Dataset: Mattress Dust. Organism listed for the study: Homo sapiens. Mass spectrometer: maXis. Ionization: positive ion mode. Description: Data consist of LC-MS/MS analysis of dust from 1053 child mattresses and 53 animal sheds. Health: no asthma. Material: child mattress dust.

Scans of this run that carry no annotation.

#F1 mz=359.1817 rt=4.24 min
{359.181, 100};{233.067, 58};{277.097, 39};{207.056, 36};{216.120, 32};{145.017, 26};{189.042, 24};{196.085, 24};{177.112, 24};{262.129, 22};{161.061, 21};{240.110, 20};{303.112, 20};{321.126, 20};{337.169, 20};{174.071, 18};{218.099, 17};{249.117, 17};{133.085, 17};{293.145, 17};{251.079, 16};{163.027, 15}

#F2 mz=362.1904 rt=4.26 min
{362.189, 100};{359.682, 27};{277.095, 27};{145.013, 24};{315.662, 22}

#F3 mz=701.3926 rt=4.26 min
{701.392, 100}

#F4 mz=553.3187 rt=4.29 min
{553.317, 100};{195.098, 3}

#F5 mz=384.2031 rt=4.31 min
{384.202, 100};{381.698, 10};{177.114, 8};{382.195, 8};{381.194, 5};{133.084, 4};{189.042, 4}

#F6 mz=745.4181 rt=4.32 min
{745.418, 100};{745.249, 2}

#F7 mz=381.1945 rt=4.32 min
{381.193, 100};{277.095, 42};{233.068, 37};{183.074, 36};{251.079, 36};{189.042, 34};{359.182, 33};{133.084, 29};{207.052, 28};{161.061, 27};{218.100, 27};{240.115, 26};{262.129, 20};{144.076, 18};{163.028, 17};{196.084, 17}

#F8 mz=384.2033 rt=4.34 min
{384.202, 100};{145.018, 13};{381.699, 13}

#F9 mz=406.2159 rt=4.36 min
{406.216, 100};{133.086, 6};{177.113, 5};{404.204, 4};{403.199, 4};{233.068, 4};{145.020, 4};{139.053, 3}

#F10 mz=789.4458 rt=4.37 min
{789.445, 100};{177.114, 2}

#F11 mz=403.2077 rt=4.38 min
{403.207, 100};{133.086, 56};{233.068, 40};{177.111, 25};{218.096, 24};{196.083, 21};{262.122, 20};{152.060, 18};{381.192, 16};{251.078, 16};{234.069, 14};{277.096, 14};{365.146, 13};{144.080, 13};{337.151, 12};{209.047, 12};{213.103, 12};{227.062, 12};{359.188, 11};{205.088, 11};{189.043, 11};{183.078, 10}

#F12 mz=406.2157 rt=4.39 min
{406.216, 100};{133.084, 12};{403.711, 9};{144.077, 7};{404.211, 7};{403.206, 6};{261.124, 6}

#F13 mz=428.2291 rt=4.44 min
{428.228, 100};{144.076, 10};{133.087, 9};{177.111, 8};{425.721, 8};{202.104, 6};{218.098, 5};{240.108, 5};{425.213, 4}

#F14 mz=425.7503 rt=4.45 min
{233.069, 100};{251.075, 83};{177.111, 71};{403.207, 70};{133.085, 69};{218.097, 63};{144.073, 45};{424.233, 43};{207.054, 41};{145.017, 39};{303.144, 39}

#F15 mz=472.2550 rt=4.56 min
{472.254, 100};{133.086, 5};{144.077, 3};{469.248, 3};{166.090, 3};{470.249, 3}

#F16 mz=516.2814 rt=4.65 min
{516.281, 100};{133.084, 10};{513.777, 6};{513.268, 6};{221.135, 4};{196.085, 3};{166.090, 3};{262.127, 3};{514.264, 3};{177.112, 3}

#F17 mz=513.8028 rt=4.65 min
{133.085, 100};{177.115, 96};{144.075, 96};{240.115, 60}

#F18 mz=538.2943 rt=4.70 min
{538.295, 100};{535.788, 10};{535.283, 8};{144.079, 8};{133.086, 5};{177.112, 5};{188.098, 4};{166.089, 4}

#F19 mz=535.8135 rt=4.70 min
{133.086, 100};{188.104, 58};{177.107, 56}

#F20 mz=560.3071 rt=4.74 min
{560.307, 100};{133.087, 11};{557.801, 7};{144.077, 5};{177.107, 5};{557.301, 4};{223.127, 4};{166.088, 3}

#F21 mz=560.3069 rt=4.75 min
{560.307, 100};{133.084, 9};{557.300, 8};{558.300, 7}

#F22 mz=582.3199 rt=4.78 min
{582.320, 100};{133.085, 7};{144.075, 6};{232.129, 5};{166.092, 5};{579.815, 4};{580.298, 4}

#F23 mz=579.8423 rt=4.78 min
{177.109, 100};{133.086, 71};{221.135, 66};{144.075, 66}

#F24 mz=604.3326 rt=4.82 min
{604.333, 100};{177.108, 9};{144.076, 6};{133.085, 5}

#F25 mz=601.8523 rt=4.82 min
{177.109, 100};{133.086, 61};{144.077, 57};{265.169, 52};{166.088, 35}

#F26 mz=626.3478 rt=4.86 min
{626.349, 100};{177.112, 6};{144.076, 6};{623.838, 6};{624.337, 5};{166.088, 4};{232.122, 4};{134.086, 3};{133.086, 3}

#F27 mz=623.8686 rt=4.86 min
{133.087, 100};{166.086, 81};{177.110, 61};{221.139, 42};{144.074, 40};{210.115, 38}

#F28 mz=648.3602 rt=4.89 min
{648.362, 100};{133.084, 11};{177.110, 8};{645.854, 7};{166.090, 5};{188.100, 5}

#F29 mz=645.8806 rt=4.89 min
{133.086, 100};{166.089, 67};{177.110, 40};{144.076, 37};{188.099, 26};{210.114, 25}

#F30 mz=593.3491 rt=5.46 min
{593.349, 100};{133.086, 7};{121.064, 6};{177.113, 5};{591.368, 4};{207.099, 4}

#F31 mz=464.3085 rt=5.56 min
{168.077, 100};{95.061, 22};{464.312, 19};{139.050, 18};{391.291, 11};{121.040, 8};{177.088, 7};{147.040, 7};{124.085, 6};{121.100, 5};{446.294, 5};{169.080, 5};{151.050, 5}

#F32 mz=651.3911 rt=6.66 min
{651.393, 100};{648.453, 5};{507.289, 3};{333.169, 3}

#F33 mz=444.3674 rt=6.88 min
{307.261, 100};{444.365, 47};{99.044, 25};{308.265, 23};{325.270, 17};{245.225, 15};{263.233, 14};{109.101, 12};{147.116, 11};{105.070, 8};{326.275, 8};{135.113, 7};{95.086, 6};{119.089, 6};{123.117, 6};{175.146, 5};{133.100, 5};{399.174, 5};{309.275, 4};{264.238, 4}

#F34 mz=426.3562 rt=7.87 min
{307.262, 100};{308.266, 26};{426.357, 18};{332.100, 6};{109.102, 5}

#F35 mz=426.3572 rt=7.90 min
{307.262, 100};{308.266, 25};{426.358, 20};{109.101, 8};{95.086, 5}

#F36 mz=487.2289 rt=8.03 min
{487.229, 100};{419.174, 29};{142.936, 18};{383.155, 16};{407.275, 8};{437.184, 8};{367.276, 7};{485.341, 6};{401.162, 5}

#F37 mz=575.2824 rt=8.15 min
{575.283, 100};{455.333, 13};{573.343, 11};{133.085, 10};{495.327, 8}

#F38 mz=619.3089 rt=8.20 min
{619.309, 100};{617.365, 27};{499.357, 9};{500.361, 4};{539.357, 2}

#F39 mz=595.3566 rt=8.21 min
{517.370, 100};{595.355, 41};{518.370, 21};{593.359, 4};{592.412, 4}

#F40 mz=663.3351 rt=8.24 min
{663.336, 100};{543.383, 5};{661.398, 4};{563.392, 3};{544.384, 2};{583.373, 2};{229.200, 2};{561.396, 2};{133.083, 1}

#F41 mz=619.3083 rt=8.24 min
{619.306, 100};{617.368, 15};{499.356, 8}

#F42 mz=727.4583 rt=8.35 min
{727.455, 100};{649.450, 2}

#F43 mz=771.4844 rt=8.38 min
{771.484, 100};{291.222, 2}

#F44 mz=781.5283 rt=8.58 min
{781.528, 100};{763.530, 6}

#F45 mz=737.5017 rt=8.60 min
{737.500, 100}

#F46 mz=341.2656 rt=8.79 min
{341.265, 100};{283.260, 7};{106.086, 4};{326.303, 2};{298.343, 2}

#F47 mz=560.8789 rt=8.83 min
{377.213, 100};{133.087, 90};{333.187, 66};{177.112, 60};{144.076, 56};{166.092, 51};{305.242, 43};{221.140, 38};{102.064, 35}

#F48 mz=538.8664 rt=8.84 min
{133.086, 100};{177.111, 91};{333.186, 81};{144.075, 80};{377.211, 73};{102.068, 64};{221.138, 63};{166.089, 57};{421.238, 52};{289.162, 50};{413.281, 44};{507.274, 43};{375.201, 41};{525.283, 41};{117.091, 35}

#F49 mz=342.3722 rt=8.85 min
{342.371, 100};{298.344, 3}

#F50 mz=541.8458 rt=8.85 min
{541.846, 100};{144.077, 10};{177.112, 9};{166.087, 9};{133.086, 8};{284.267, 7};{377.212, 7};{538.820, 7};{333.181, 7}

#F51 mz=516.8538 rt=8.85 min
{177.113, 100};{133.087, 84};{333.185, 73};{166.087, 54};{144.077, 52};{221.139, 48};{377.212, 43};{289.161, 37};{375.200, 33};{481.265, 30};{124.079, 26};{421.238, 24};{419.225, 21};{312.294, 20};{287.142, 19};{188.104, 18};{102.069, 17}

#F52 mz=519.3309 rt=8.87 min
{519.330, 100};{517.367, 8};{133.085, 7};{144.078, 5};{177.111, 5};{377.210, 4};{516.321, 3};{166.088, 3};{516.816, 3};{221.135, 3};{289.160, 3};{333.185, 3};{482.271, 2};{457.326, 2};{419.226, 2};{331.165, 1};{385.249, 1}

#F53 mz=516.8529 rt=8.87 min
{133.085, 100};{177.113, 73};{144.075, 57};{188.101, 56};{289.161, 51};{377.213, 48};{178.113, 44};{311.287, 38};{333.188, 37};{331.174, 34};{166.088, 34};{165.092, 33};{102.067, 33};{221.132, 29};{430.383, 27};{121.065, 27};{305.246, 26};{261.219, 24};{124.078, 23};{312.294, 22};{309.199, 19}

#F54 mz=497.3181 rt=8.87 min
{497.317, 100};{133.085, 5};{177.109, 5};{144.076, 4};{377.213, 3};{166.089, 3};{289.160, 3};{333.185, 3};{494.808, 3};{221.137, 2};{494.299, 2};{413.288, 2};{481.266, 2};{188.100, 2};{375.203, 2};{419.222, 2}

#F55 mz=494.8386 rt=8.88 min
{177.111, 100};{133.085, 66};{144.075, 57};{333.184, 54};{289.162, 38};{166.089, 27};{413.274, 27};{188.099, 25};{375.196, 24};{221.137, 23};{421.247, 21};{419.222, 21};{377.214, 17};{435.226, 17};{472.290, 16};{378.209, 16};{290.166, 15};{178.115, 15}

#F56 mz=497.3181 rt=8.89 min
{497.318, 100};{333.187, 9};{144.077, 7};{494.810, 5};{177.111, 4};{133.087, 4};{481.264, 4};{419.229, 3};{289.163, 3};{377.214, 3};{494.312, 3};{199.097, 2};{233.070, 2};{437.241, 2};{166.085, 2};{421.236, 2};{495.307, 2};{413.281, 2};{117.093, 2};{427.208, 2}

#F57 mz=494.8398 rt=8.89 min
{133.086, 100};{177.111, 72};{333.189, 47};{377.212, 45};{144.075, 45};{166.090, 38};{378.223, 31};{289.158, 26};{221.136, 26};{195.118, 25};{400.273, 23};{427.212, 22};{481.257, 21};{155.096, 21};{102.066, 21};{188.100, 18};{134.090, 18};{413.280, 16}

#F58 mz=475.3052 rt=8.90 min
{475.305, 100};{473.341, 19};{133.086, 9};{333.185, 8};{377.207, 7};{144.077, 6};{166.086, 3};{177.111, 3};{240.106, 2};{399.267, 2};{419.213, 2};{463.245, 2};{289.162, 2}

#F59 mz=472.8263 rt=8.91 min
{133.085, 100};{177.111, 96};{144.075, 78};{333.184, 55};{166.089, 40};{289.159, 39};{221.137, 36};{178.114, 33};{102.068, 31};{303.144, 30};{377.213, 29};{331.169, 28};{334.186, 27};{188.101, 27};{311.293, 22};{124.078, 20};{183.210, 20};{131.072, 19};{421.240, 19}

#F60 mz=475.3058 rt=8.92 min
{475.304, 100};{473.345, 11};{133.085, 8};{377.212, 5};{177.110, 5};{333.187, 5};{437.226, 5};{221.134, 5};{399.265, 4};{472.793, 4};{472.299, 4};{166.089, 3};{289.155, 3};{378.219, 3};{311.293, 3};{331.171, 3};{334.187, 3};{419.222, 3};{463.245, 2};{144.076, 2}

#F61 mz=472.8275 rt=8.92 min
{177.113, 100};{133.085, 95};{144.075, 94};{377.211, 65};{333.186, 44};{289.159, 43};{311.289, 36};{166.089, 34};{437.238, 31};{421.235, 28};{277.094, 20}

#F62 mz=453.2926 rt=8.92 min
{453.292, 100};{437.235, 11};{333.192, 6};{177.110, 5};{451.295, 5};{133.084, 5};{233.075, 3};{289.161, 3}

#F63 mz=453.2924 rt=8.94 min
{453.293, 100};{133.086, 10};{450.787, 9};{333.180, 7};{450.273, 7};{289.169, 5};{144.080, 5};{419.221, 5};{451.290, 4};{377.222, 4};{177.111, 4}
